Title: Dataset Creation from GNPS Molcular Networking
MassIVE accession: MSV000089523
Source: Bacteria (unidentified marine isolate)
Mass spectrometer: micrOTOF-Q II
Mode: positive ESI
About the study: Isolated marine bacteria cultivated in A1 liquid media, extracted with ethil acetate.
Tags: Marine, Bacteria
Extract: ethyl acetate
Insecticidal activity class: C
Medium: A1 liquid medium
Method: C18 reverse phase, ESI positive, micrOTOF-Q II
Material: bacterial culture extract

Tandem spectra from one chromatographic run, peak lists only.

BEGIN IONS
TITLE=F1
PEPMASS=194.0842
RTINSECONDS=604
130.062 100
103.053 74
94.060 31
148.074 30
106.064 20
101.019 14
121.078 12
102.039 12
104.054 8
107.061 6
115.058 6
117.049 5
160.123 5
109.065 5
120.050 5
91.052 5
135.092 5
104.999 5
93.062 4
95.010 4
145.073 4
149.031 4
END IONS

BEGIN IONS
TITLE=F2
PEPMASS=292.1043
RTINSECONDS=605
292.109 100
275.072 17
290.102 15
129.053 13
276.195 12
275.188 12
94.060 12
103.046 12
274.172 11
120.078 10
105.059 9
115.059 8
136.068 8
119.056 8
260.087 7
131.061 7
128.049 7
105.022 7
144.066 7
132.036 6
245.065 6
274.080 6
END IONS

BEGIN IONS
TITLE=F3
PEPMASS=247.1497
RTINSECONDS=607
120.079 100
103.052 85
121.081 16
105.066 15
91.050 14
113.037 11
104.058 6
100.074 5
119.066 5
118.064 5
115.052 5
117.055 5
93.068 4
143.072 4
131.066 3
106.071 3
92.053 3
154.067 3
111.081 3
107.075 3
135.117 3
112.069 3
END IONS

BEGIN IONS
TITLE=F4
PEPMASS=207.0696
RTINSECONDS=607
109.028 100
189.049 15
103.052 12
161.054 10
125.020 9
97.053 7
91.047 6
130.055 6
108.063 6
105.058 6
93.075 6
136.011 5
110.027 5
131.062 5
170.092 5
136.087 4
128.043 4
147.089 3
95.010 3
189.839 3
108.938 2
133.984 2
END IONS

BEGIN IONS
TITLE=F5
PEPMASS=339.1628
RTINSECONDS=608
339.161 100
330.110 25
267.116 23
316.111 17
337.148 16
131.055 11
293.081 11
268.110 11
320.101 9
143.073 8
319.067 8
280.114 8
331.108 7
307.110 7
130.060 7
294.124 7
102.031 6
115.048 6
126.035 6
287.089 6
110.066 6
251.098 6
END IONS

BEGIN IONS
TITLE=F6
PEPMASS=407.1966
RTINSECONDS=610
407.193 100
130.062 18
345.156 15
363.166 13
303.146 6
405.168 4
284.134 4
285.139 4
327.164 4
346.168 4
330.117 3
391.139 3
290.205 2
389.179 2
270.106 2
115.050 2
352.247 2
364.162 2
302.124 2
300.155 2
388.078 2
392.148 2
END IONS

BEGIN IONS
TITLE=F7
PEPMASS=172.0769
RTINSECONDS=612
102.043 100
103.049 32
144.079 23
129.051 18
130.060 12
128.049 12
115.055 8
145.090 6
112.034 6
113.033 6
91.049 5
172.074 4
105.049 4
116.057 4
143.065 4
104.054 3
114.030 3
133.051 3
146.065 3
154.066 3
101.018 2
END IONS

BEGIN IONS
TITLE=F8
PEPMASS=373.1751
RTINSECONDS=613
299.105 100
356.154 55
371.156 45
130.068 44
354.187 22
339.121 20
336.179 19
354.124 17
358.192 17
285.100 17
330.110 17
355.150 16
182.083 15
327.118 15
131.079 14
300.106 14
103.054 13
259.101 13
353.158 13
257.096 13
283.170 12
312.139 12
END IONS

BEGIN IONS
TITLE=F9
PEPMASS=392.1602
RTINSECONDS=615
374.166 100
277.077 96
390.188 94
376.179 84
95.038 67
130.068 59
278.050 55
284.130 51
282.134 46
292.215 44
255.088 40
375.158 38
274.226 37
358.086 37
290.131 36
121.022 36
280.140 28
305.116 28
136.009 27
296.146 27
347.103 26
373.215 26
END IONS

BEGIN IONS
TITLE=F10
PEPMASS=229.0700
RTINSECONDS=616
128.049 100
129.048 64
155.064 19
101.035 14
130.062 13
116.062 9
115.059 9
103.052 8
102.048 7
146.061 6
124.109 6
126.069 6
105.073 6
195.118 6
165.067 6
108.070 6
211.062 5
185.070 5
113.033 5
140.108 5
91.057 5
112.102 5
END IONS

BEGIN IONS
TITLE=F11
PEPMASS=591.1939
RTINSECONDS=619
331.109 100
573.177 25
332.105 21
378.126 18
362.140 17
414.145 15
380.144 8
398.166 7
158.068 7
589.204 7
295.090 7
286.095 6
333.106 6
574.183 6
121.022 5
396.144 5
363.149 4
137.022 4
437.160 4
546.201 4
445.125 4
257.071 4
END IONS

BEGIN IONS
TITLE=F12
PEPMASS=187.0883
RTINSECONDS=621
120.042 100
119.046 80
91.049 72
117.055 57
104.042 48
107.052 46
115.052 44
118.058 27
160.069 21
133.062 19
131.062 18
116.047 16
89.032 13
126.031 12
109.025 10
105.048 10
130.045 9
103.056 9
108.049 8
146.057 8
129.041 8
92.059 7
END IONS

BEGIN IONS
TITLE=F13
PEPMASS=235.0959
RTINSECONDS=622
140.043 100
101.060 76
120.080 72
105.067 69
129.041 64
141.050 60
99.071 45
133.053 45
106.047 44
125.050 43
169.075 42
192.068 41
97.063 40
168.064 40
115.058 36
167.060 36
97.009 35
119.061 32
152.063 32
113.052 31
161.092 31
104.040 30
END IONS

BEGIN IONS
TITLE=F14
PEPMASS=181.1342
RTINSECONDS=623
110.076 100
139.083 87
96.068 68
95.055 56
135.087 49
109.071 43
125.065 42
115.050 36
137.032 26
97.968 14
END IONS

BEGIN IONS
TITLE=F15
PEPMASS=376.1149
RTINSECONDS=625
376.116 100
333.100 14
374.151 10
271.106 9
130.063 8
335.096 6
315.092 6
358.167 6
158.065 5
359.119 5
332.159 5
272.128 4
298.117 4
360.158 4
257.104 4
261.119 3
115.062 3
124.094 3
120.070 3
141.064 3
291.022 3
119.091 3
END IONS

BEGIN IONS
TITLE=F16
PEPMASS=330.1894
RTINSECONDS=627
130.063 100
312.180 26
158.063 16
131.065 15
328.120 9
294.174 7
117.054 7
103.050 6
284.177 5
313.198 4
102.050 4
116.057 4
314.131 4
310.120 3
266.184 3
129.064 3
121.093 3
271.115 3
105.061 3
95.079 3
119.085 3
285.146 3
END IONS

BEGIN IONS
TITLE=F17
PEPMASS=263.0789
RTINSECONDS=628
261.120 100
116.054 83
103.059 59
95.033 56
167.058 53
106.064 47
104.044 46
94.055 45
146.058 44
122.051 43
107.056 38
121.079 38
209.150 38
142.059 36
114.073 34
105.047 31
108.051 31
118.055 29
250.121 29
89.036 27
119.076 26
128.039 21
END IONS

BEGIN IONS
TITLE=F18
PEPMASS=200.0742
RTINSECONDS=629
95.056 100
128.058 54
124.072 44
108.044 43
104.043 39
156.048 37
123.055 34
91.061 31
146.057 25
113.076 23
127.037 19
154.116 18
143.080 16
116.836 15
121.095 13
129.973 13
103.961 10
104.860 8
109.021 7
END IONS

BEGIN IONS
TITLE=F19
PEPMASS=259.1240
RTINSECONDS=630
259.122 100
154.065 14
155.064 6
91.048 5
130.066 3
127.048 3
115.053 3
128.048 2
257.098 2
104.051 2
132.043 2
256.100 1
103.055 1
181.087 1
153.055 1
145.069 1
146.062 1
255.078 1
95.085 1
126.043 1
141.056 1
182.083 1
END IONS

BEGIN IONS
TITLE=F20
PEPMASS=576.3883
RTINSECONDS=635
273.091 100
286.110 78
274.099 67
431.169 50
557.278 44
301.072 43
447.138 43
331.122 43
401.121 43
341.133 42
446.120 40
462.169 39
505.249 39
282.108 38
358.146 38
559.238 38
382.259 36
412.280 36
316.100 35
289.108 35
296.102 34
560.132 34
END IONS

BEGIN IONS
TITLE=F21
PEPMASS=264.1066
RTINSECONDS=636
246.090 100
130.061 50
103.049 34
99.020 30
115.053 28
264.109 25
116.060 18
104.059 18
247.106 17
147.018 15
141.068 14
129.064 13
105.064 12
138.035 11
110.056 10
113.021 9
216.060 8
94.056 6
131.068 6
107.046 6
158.072 6
215.063 6
END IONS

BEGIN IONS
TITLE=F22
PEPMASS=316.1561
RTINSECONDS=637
298.154 100
299.159 51
130.060 45
270.160 34
103.048 22
146.058 18
284.119 15
120.043 13
131.071 12
106.060 12
128.043 11
314.133 11
121.059 10
300.125 10
134.067 10
169.071 9
148.073 9
268.155 9
283.108 8
129.057 8
118.067 8
158.052 8
END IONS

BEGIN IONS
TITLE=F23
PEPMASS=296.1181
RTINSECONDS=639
296.117 100
294.103 11
115.059 5
280.088 5
281.096 4
268.097 3
270.103 3
105.028 2
263.083 2
140.051 2
266.088 2
267.115 2
97.003 2
107.048 2
293.101 2
129.049 1
277.123 1
264.090 1
269.102 1
279.085 1
110.053 1
145.058 1
END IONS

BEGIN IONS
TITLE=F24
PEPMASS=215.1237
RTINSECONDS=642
107.049 100
121.073 95
105.033 69
115.055 68
139.087 37
116.057 25
110.061 24
120.061 21
103.049 21
127.052 19
94.057 17
130.059 16
128.067 15
109.047 15
95.051 13
122.076 12
145.065 12
108.068 12
131.039 11
119.047 11
96.067 9
91.068 8
END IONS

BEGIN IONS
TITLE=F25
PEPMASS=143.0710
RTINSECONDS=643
113.034 100
112.018 82
95.999 45
113.954 11
END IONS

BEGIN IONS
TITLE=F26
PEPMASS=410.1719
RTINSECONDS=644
111.043 100
392.172 53
408.145 38
107.045 36
282.126 33
408.262 33
130.062 29
410.178 26
103.049 25
393.151 24
336.142 21
300.143 20
146.067 20
325.113 19
91.052 18
298.116 17
278.094 16
292.109 14
273.086 14
294.102 14
369.131 13
346.053 12
END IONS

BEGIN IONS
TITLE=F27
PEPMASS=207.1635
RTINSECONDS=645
108.044 100
90.058 24
126.053 24
134.088 24
152.063 23
100.012 22
116.051 22
98.052 21
103.041 19
163.120 19
131.059 19
144.068 19
92.042 18
118.077 18
147.087 18
91.048 15
133.080 15
114.085 14
120.043 14
89.061 12
108.890 8
93.894 5
END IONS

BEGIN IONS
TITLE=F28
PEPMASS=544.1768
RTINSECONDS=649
544.178 100
448.145 10
320.115 6
542.185 5
95.007 5
421.134 5
406.113 4
460.130 4
476.133 4
436.136 3
407.107 3
347.090 3
346.108 3
284.097 3
435.137 3
524.232 3
431.117 3
459.134 3
419.122 3
528.159 3
330.082 3
345.108 3
END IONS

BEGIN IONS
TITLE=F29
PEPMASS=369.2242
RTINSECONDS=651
369.219 100
367.203 17
130.059 6
297.088 4
278.077 3
91.048 3
112.034 3
339.138 3
284.111 3
323.204 3
353.161 2
333.144 2
269.108 2
331.105 2
320.098 2
254.086 2
329.062 2
323.130 2
325.133 2
158.055 2
326.065 2
349.131 2
END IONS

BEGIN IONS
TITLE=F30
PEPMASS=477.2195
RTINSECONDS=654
318.110 100
477.218 70
459.211 32
319.113 20
130.065 13
290.114 5
460.211 5
475.183 5
320.111 5
158.066 4
105.064 3
103.054 3
131.063 2
246.086 2
149.055 2
96.075 2
END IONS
